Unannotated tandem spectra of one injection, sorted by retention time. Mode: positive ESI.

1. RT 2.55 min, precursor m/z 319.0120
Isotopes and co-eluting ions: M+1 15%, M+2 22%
68.0128 20
70.0303 40
81.9079 20
95.0262 20
96.0110 40
98.9526 20
110.9790 100
112.9942 20
136.0657 40
140.0135 20
150.9846 100
168.1871 20
168.9991 20
171.0019 60
186.9644 20
194.0931 20
196.1760 20
210.7820 20
211.0065 20
223.0046 40
256.1671 20
256.9054 20

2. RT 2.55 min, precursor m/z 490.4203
45.0307 6
47.0329 6
48.0143 6
49.0374 6
86.1003 6
87.0470 6
108.1093 6
109.1302 12
125.0067 12
132.1613 6
136.0673 12
150.9933 6
184.0778 30
217.9900 6
245.9797 6
256.1693 6
317.0360 6
319.1590 6
329.3880 6
335.8083 6
358.1806 6
490.4175 100

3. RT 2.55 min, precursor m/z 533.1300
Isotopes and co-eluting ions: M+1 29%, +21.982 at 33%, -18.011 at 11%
46.0674 2
87.9778 14
133.0919 2
143.0144 2
152.1179 2
186.0891 2
224.0531 2
228.0360 2
241.7353 2
246.0392 7
252.8779 2
269.0173 2
288.1673 5
289.0530 100
292.2348 2
299.2994 2
329.2324 2
330.2379 2
345.2454 2
348.7534 2
374.8908 2
490.4207 7

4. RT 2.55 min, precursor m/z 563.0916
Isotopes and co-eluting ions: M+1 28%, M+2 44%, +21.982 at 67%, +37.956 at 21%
51.9744 3
110.9819 3
143.0178 3
150.9898 3
170.2162 3
171.0111 3
211.0106 13
223.0130 8
235.0027 3
263.0165 11
283.0349 20
289.0435 13
301.0574 3
307.8647 3
319.0159 32
329.8830 3
330.2098 3
339.0455 5
394.0689 5
395.0655 100
527.1164 44
545.1334 8

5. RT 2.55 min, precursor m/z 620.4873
60.0850 6
64.0809 6
86.0990 6
93.9729 6
104.1081 32
141.1616 6
166.9482 6
184.0778 74
234.2019 6
283.0349 6
298.9081 6
301.0452 6
316.9259 6
319.0235 13
394.0605 13
395.0627 13
457.9223 13
527.1164 19
549.1011 13
602.4733 19
607.2500 13
620.4954 100

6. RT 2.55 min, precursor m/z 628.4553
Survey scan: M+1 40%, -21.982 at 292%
55.9873 2
86.0977 5
104.1096 40
132.1274 2
133.0919 2
152.8658 2
175.8936 2
176.8548 2
178.1637 2
180.7995 2
184.0816 37
193.1232 2
202.9877 2
245.7703 2
267.0730 5
326.7432 5
376.9645 5
569.3768 13
602.4664 5
610.4577 12
620.5059 7
628.4641 100

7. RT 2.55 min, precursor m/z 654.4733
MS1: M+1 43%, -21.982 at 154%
72.0141 3
86.0990 3
89.0581 3
104.1096 52
105.9329 3
164.9116 3
178.8415 3
184.0797 47
220.1116 3
236.8807 3
257.1735 3
282.9592 3
283.8772 3
315.2593 3
410.2680 5
433.1988 5
569.3734 5
595.3848 5
610.4403 5
628.4570 31
636.4800 10
654.4822 100

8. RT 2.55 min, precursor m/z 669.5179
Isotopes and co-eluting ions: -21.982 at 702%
44.9515 15
65.0157 15
86.1003 30
86.9762 15
96.8930 15
104.1124 15
131.1696 15
137.0593 15
166.9718 15
184.0892 15
243.0854 15
265.9626 15
267.0615 15
321.1859 15
324.1395 15
331.3753 15
364.2329 15
486.4575 30
500.1821 30
610.4473 60
654.4894 100
669.5170 85

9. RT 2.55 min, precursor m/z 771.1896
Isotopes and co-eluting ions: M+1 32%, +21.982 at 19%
184.0797 10
185.0878 3
196.0894 3
228.0975 3
235.0091 7
247.9387 3
256.8333 3
258.0442 3
261.0441 3
263.0142 3
275.7248 3
283.0277 3
286.8376 3
315.7012 3
352.0655 7
395.0627 14
527.1099 100
545.1171 10
610.4334 7
630.5868 7
669.5389 7
771.1983 21

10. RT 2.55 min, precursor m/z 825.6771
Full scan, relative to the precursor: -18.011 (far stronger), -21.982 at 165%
138.8966 6
157.8139 6
179.1950 6
181.0075 6
184.0797 100
185.1911 6
231.2582 6
260.1638 6
268.0753 6
280.0424 6
326.2810 6
340.3251 6
363.1261 6
369.3171 6
385.2361 6
395.0627 13
518.6133 13
527.1099 25
545.1334 13
561.0507 13
578.4062 13
722.1271 13

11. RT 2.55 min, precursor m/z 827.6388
86.0977 5
104.1067 5
166.8447 3
180.1991 3
180.9148 3
183.0952 3
184.0778 100
185.0821 5
227.1455 3
247.7904 3
254.8776 3
267.0638 3
279.8120 3
299.7397 3
327.1828 5
496.8623 5
652.5601 5
711.5914 5
725.5944 5
768.5856 8
809.6959 10
825.7064 10

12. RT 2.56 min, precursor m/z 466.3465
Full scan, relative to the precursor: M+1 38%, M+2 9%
44.0487 4
55.0188 2
70.0303 4
86.1029 4
96.0083 9
104.1110 19
113.0390 100
115.0395 2
125.0019 2
181.0302 6
184.0835 3
240.1080 6
294.3287 12
312.3341 4
448.3344 3
466.3483 62

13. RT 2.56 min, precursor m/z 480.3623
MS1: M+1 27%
58.0652 1
71.0762 1
86.0964 9
104.1096 29
125.0035 2
166.0686 2
181.0302 7
184.0816 9
200.1147 1
209.0939 1
240.1059 9
294.3311 1
300.1681 1
301.1599 1
448.3433 1
466.3483 7
480.3610 100

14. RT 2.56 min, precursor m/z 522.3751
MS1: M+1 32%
184.0797 100
480.3672 3
522.3743 4

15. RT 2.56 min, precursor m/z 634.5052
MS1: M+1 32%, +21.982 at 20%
56.9271 2
86.0977 3
98.9903 3
104.1081 32
184.0797 73
451.4255 2
504.3712 3
522.3807 4
616.4970 11
634.5137 100

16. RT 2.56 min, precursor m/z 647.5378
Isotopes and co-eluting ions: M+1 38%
184.0778 100
629.5215 2
634.5137 10
647.5294 6

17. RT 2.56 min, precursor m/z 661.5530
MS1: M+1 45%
86.1003 2
184.0797 100
643.5410 2
647.5366 4
661.5517 8

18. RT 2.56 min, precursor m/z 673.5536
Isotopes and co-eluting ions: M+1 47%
184.0797 100
673.5522 8

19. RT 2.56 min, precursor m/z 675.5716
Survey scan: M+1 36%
184.0816 100
675.5744 8

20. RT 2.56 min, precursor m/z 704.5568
184.0797 100
185.0821 8
675.5671 3

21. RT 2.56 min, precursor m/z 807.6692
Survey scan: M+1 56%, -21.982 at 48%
184.0797 100
185.0821 11
704.6168 18
807.6617 36

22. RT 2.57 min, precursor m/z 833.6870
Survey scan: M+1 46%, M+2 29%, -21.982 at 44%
184.0778 100
807.6736 4
815.6734 3
833.6851 80

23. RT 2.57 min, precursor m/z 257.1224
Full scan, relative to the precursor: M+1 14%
69.0354 2
70.0291 4
82.0683 5
96.0110 2
108.0509 13
113.0375 100
125.0711 12
240.0906 6
257.1262 3

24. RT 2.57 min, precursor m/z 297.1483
70.8785 3
71.0845 3
81.0491 6
82.0428 3
84.9371 3
108.0494 3
114.9641 3
120.0891 6
120.8388 3
121.0691 3
122.0778 9
123.0830 100
124.0891 38
125.0758 9
144.0533 12
154.0497 6
176.0558 6
181.1190 6
196.1406 6
197.0786 6
238.1087 18
252.2079 6

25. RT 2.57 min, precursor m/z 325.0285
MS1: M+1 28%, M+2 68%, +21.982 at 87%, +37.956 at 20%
48.0056 3
63.9729 3
80.9492 100
87.9844 3
120.0830 3
123.0877 3
125.0491 3
133.0352 3
136.0657 3
160.0925 3
203.0178 3
219.1951 3
224.0594 3
226.1617 6
237.0668 3
238.1044 3
243.9517 3
246.0524 6
255.0750 3
269.1233 3
276.1590 3
280.0871 3

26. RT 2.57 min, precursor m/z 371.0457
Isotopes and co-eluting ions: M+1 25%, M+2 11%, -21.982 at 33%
44.9572 25
71.0880 25
80.9504 25
83.0528 13
85.0343 13
101.0579 25
111.0471 38
129.0583 100
135.0185 25
136.0591 13
197.1752 13
236.1070 13
237.1187 13
238.8662 11
241.1086 11
271.0935 13
289.0459 13
297.3551 13
308.1779 13
311.0985 13
312.2323 13
371.0450 38

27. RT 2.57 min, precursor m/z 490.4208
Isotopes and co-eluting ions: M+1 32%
68.0313 9
80.9479 9
125.0082 18
129.0567 9
156.1605 9
184.0721 18
200.1206 9
203.0098 9
257.2028 9
295.0887 8
299.7007 8
304.7802 8
305.1140 8
352.7963 9
356.7962 9
390.2144 9
427.0983 9
433.2427 9
435.3807 9
447.3054 18
484.5901 9
490.4269 100

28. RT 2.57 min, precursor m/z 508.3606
60.0796 8
71.0738 4
72.0797 4
79.0549 4
83.0861 8
86.1068 4
104.1110 35
113.1002 4
125.0051 8
136.0689 8
152.9719 4
154.0619 4
163.0813 4
166.0668 12
181.0377 12
184.0778 100
240.1167 12
278.1266 8
314.0378 8
367.3213 16
398.9494 8
490.4269 12

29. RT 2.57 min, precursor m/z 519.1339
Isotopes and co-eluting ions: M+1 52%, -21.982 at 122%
41.0632 8
62.0386 8
94.1201 8
98.9302 8
135.0234 8
184.0835 16
200.2479 8
215.1174 8
228.0466 8
239.7249 8
281.0594 16
283.0585 8
285.9623 8
286.1406 8
287.1614 8
293.0546 8
330.2787 16
367.3374 16
377.0872 16
400.9533 16
407.1030 100
508.3970 48

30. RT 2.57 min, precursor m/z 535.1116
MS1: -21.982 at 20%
53.0099 33
73.9543 33
77.1065 33
86.0534 33
112.1487 33
156.1658 33
184.0854 33
254.9157 33
265.2365 33
265.9740 33
291.0588 67
316.9334 29
325.7456 29
352.8755 33
377.3793 29
379.0493 29
379.3722 29
407.1059 67
517.2604 33
517.3627 33
519.1415 100
535.1162 33

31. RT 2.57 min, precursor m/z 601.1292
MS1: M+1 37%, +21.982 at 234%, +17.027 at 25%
67.0450 17
82.0644 17
95.1290 17
104.1096 35
113.0390 100
137.8551 17
148.8355 17
184.0797 35
185.0859 17
207.0242 17
263.0438 17
294.3625 17
356.9714 17
357.1546 35
357.2689 17
357.4283 17
429.0785 17
433.0233 17
468.9833 17
471.0887 17
479.3543 35
488.1172 17

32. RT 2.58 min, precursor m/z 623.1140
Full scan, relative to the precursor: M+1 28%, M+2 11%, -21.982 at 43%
95.0865 3
110.1072 3
136.0624 3
145.9724 3
184.0911 3
185.0821 3
217.0697 3
265.2800 3
284.9034 3
297.2388 3
340.9943 5
342.9955 5
378.9644 5
395.0711 5
397.9087 3
417.0364 3
439.0569 5
459.0116 3
511.0846 10
549.0912 8
601.4286 5
623.1063 100

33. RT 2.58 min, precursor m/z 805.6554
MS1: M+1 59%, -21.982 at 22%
184.0778 100
623.0992 5
787.6376 3
805.6500 55

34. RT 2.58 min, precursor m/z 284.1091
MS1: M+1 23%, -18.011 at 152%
45.0354 4
78.8912 4
86.0090 2
118.0540 2
119.0303 2
136.0672 100
148.0648 4
169.0684 2
176.0632 4
177.0697 4
192.0659 2
193.0742 2
194.0538 2
196.7826 2
232.0752 2
248.0979 2
253.7254 2
266.1091 2
284.1115 4

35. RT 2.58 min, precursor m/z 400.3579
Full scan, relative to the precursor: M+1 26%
60.0806 7
85.0303 100
144.1088 3
239.2463 5
341.2822 10
400.3539 30

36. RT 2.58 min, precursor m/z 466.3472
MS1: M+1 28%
44.0505 4
60.0828 1
69.0704 1
85.0316 7
86.0989 11
104.1095 28
117.8556 1
123.1234 1
125.0034 2
166.0685 4
181.0357 7
184.0796 9
225.2325 1
240.1057 12
294.3213 13
312.3389 5
341.2926 1
392.2963 2
400.3483 5
405.3041 1
448.3430 4
466.3480 100

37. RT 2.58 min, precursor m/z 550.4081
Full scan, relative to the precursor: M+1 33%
86.1002 2
104.1095 100
125.0019 2
184.0796 86
185.1393 2
240.1079 2
258.1185 2
294.3213 2
312.3414 4
367.3426 2
466.3510 20
532.3950 13
550.4056 81

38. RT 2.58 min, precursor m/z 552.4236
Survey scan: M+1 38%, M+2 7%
52.9107 4
71.0347 4
86.0963 9
104.1095 82
105.1143 4
146.0657 4
178.0397 4
184.0796 87
185.0820 9
186.0833 4
187.0815 4
198.8125 4
202.2334 4
250.8236 4
250.9327 4
258.1253 13
282.8456 4
296.1082 4
532.4047 9
534.4236 13
550.3990 36
552.4254 100

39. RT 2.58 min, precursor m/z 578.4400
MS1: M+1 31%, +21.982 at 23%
54.0019 2
61.8859 4
71.0761 2
86.1041 2
99.1315 2
104.1081 35
112.8910 2
135.1213 2
184.0777 75
201.8659 2
240.1079 2
247.8434 2
258.1095 2
265.0304 2
266.2375 2
283.1742 2
289.8371 2
300.1751 2
534.4139 4
552.4319 10
560.4246 10
578.4431 100

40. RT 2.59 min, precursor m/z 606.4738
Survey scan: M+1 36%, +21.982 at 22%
86.0989 2
104.1081 33
184.0796 37
232.9453 1
236.1889 1
258.1140 1
423.3972 1
560.4412 1
578.4431 5
588.4606 9
604.5894 1
606.4776 100

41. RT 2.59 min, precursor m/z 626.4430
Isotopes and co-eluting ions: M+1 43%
104.1081 70
138.9081 2
173.9771 2
184.0777 62
185.2254 2
186.1101 2
187.0930 2
207.0423 2
223.0570 2
235.1447 2
258.1095 2
267.0706 4
289.0576 2
303.0283 2
305.2095 2
324.7037 2
352.6720 2
588.4640 8
606.4776 78
608.4312 15
624.5309 4
626.4360 100

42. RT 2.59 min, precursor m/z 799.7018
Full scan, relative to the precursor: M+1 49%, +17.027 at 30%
136.0672 4
184.0796 100
608.4415 3
626.4395 15
781.6613 3
799.7088 42

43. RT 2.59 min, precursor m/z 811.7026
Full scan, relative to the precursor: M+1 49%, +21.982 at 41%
184.0777 100
799.6889 3
811.7121 52

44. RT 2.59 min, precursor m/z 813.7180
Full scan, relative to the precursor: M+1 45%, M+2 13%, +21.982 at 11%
184.0796 100
185.0781 2
811.7001 7
813.7233 58

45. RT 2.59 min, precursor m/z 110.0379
44.0627 43
48.9203 43
49.0324 43
51.9835 43
53.0682 43
54.0381 43
55.0250 50
56.0146 43
57.0013 50
59.9130 43
60.8905 43
61.9490 43
62.9351 43
65.9916 43
67.0450 43
68.9303 43
69.0482 43
76.0623 50
83.0630 50
93.0487 100
98.9665 50
104.0421 50

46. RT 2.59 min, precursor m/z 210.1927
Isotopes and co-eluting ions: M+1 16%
41.0397 3
55.0281 12
59.0513 8
65.0168 3
67.0289 8
74.1005 5
74.9327 3
82.0440 22
88.0806 3
92.0253 17
93.0107 3
94.0410 25
95.0248 3
110.0393 92
118.0892 3
119.0379 100
120.0321 6
137.0493 100
150.0604 3
151.0571 3

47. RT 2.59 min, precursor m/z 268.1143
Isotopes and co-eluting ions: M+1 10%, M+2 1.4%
136.0656 100

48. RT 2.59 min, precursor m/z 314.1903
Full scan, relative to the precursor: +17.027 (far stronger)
136.0656 100

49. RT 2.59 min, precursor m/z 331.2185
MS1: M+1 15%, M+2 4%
67.0542 5
76.0243 6
81.0718 8
83.0873 5
87.0273 5
93.0704 5
95.0878 10
97.0147 17
107.0888 7
132.0143 7
137.0444 9
173.1366 5
210.1926 100
225.1355 7
240.1884 5
251.1576 20
252.2055 4
268.1833 77
285.2141 7
286.1951 28
314.1920 15
331.2191 10

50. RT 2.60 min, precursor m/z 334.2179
67.0553 3
69.0704 3
81.0731 5
97.0119 8
127.0608 5
132.0110 6
149.1339 5
206.1918 6
210.1906 67
211.1922 5
223.1661 5
225.1440 6
240.1906 9
251.1576 19
252.1988 6
268.1856 100
271.1813 8
280.2069 5
285.2164 5
286.1975 25
314.1895 18
331.2216 9

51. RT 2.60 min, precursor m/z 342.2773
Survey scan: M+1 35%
55.0521 5
60.0817 10
73.0638 5
83.0873 5
85.0278 100
97.0645 5
107.0888 15
109.1037 10
111.0811 5
137.0608 5
144.1088 15
161.9685 5
163.1529 15
177.0753 5
181.1605 10
210.1498 5
211.1983 5
215.9405 5
229.1620 5
240.2429 5
282.0756 5
283.2049 10

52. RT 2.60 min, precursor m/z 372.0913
60.0795 6
69.0365 4
85.0316 37
101.0648 4
119.0395 4
136.0672 100
137.0641 4
150.9863 6
177.0043 4
191.0253 8
193.0020 4
223.0087 4
283.0394 4
319.0157 6
354.0854 4

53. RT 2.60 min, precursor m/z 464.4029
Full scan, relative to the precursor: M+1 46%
44.0496 8
60.0828 8
86.0976 25
104.1081 8
112.9015 8
125.0050 17
136.0688 17
137.0526 8
177.8167 8
179.1968 8
180.0839 8
180.9941 8
184.0796 17
184.8048 8
188.0747 8
188.9043 8
292.3139 17
300.8207 17
310.3130 17
341.0252 17
343.0291 17
464.4046 100

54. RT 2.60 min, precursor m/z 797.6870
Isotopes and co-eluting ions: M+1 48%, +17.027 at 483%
125.0034 5
184.0815 100
204.1867 3
252.1609 3
266.1825 3
313.2834 3
322.9259 3
327.9202 3
358.7045 3
370.7578 3
376.0698 3
402.4205 3
403.3176 3
415.8918 3
417.4151 3
437.4179 3
470.0914 3
478.3607 3
496.3796 3
524.4896 3
533.6117 3
797.6832 26

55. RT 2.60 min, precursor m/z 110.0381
40.0224 43
42.0351 50
45.0438 43
46.0120 43
50.9882 43
53.0836 43
55.0312 100
56.0493 100
58.9412 43
59.0588 43
63.0455 43
66.0327 50
67.0311 50
69.0482 100
70.0114 43
74.0727 50
76.9140 43
78.0012 43
82.0465 50
83.0630 100
85.0524 43
90.0128 43

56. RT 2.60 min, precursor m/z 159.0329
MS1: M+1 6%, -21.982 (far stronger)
55.0302 17
65.0157 3
67.0300 11
82.0414 33
83.0258 3
92.0266 15
94.0436 36
110.0378 71
119.0394 100
120.0197 4
130.0692 2
137.0509 84

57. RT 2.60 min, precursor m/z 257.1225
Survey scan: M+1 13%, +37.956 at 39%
55.0552 6
56.0524 6
67.0219 6
69.0353 17
70.0302 6
73.0289 11
75.1019 6
80.0513 11
81.0389 6
82.0745 11
96.0453 11
108.0434 64
109.0582 11
115.0424 11
125.0741 89
126.0852 22
149.0274 22
167.0860 11
192.0756 11
211.0900 11
239.1028 11
240.0947 100

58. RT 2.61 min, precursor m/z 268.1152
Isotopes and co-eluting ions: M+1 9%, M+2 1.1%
136.0655 100

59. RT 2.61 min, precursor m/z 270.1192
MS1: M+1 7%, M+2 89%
136.0655 100
137.0706 3

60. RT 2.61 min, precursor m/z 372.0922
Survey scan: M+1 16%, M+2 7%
60.0817 2
85.0303 17
136.0655 100
137.0657 3
144.1054 2
191.0233 3
193.0038 2
283.0417 2
313.2485 2

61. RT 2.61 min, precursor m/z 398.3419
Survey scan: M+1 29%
41.0397 3
55.0552 3
60.0806 5
85.0303 100
136.0672 15
144.1071 5
219.2178 7
237.2267 3
255.1691 3
268.2684 3
339.2704 9
372.3289 3

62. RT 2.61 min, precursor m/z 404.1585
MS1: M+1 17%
136.0655 100
268.1165 18

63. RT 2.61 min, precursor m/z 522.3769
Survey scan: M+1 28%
86.0976 2
136.0672 32
184.0795 100
268.1165 7
522.3770 4

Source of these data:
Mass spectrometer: ABI Sciex 6600 TripleTOF
Run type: pooled QC
Sample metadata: sample source: MCF-7 cell; treatment: quality control; chromatography: Reversed phase; ACQUITY UPLC BEH Amide (100 x 2.1mm,1.7um)
Study: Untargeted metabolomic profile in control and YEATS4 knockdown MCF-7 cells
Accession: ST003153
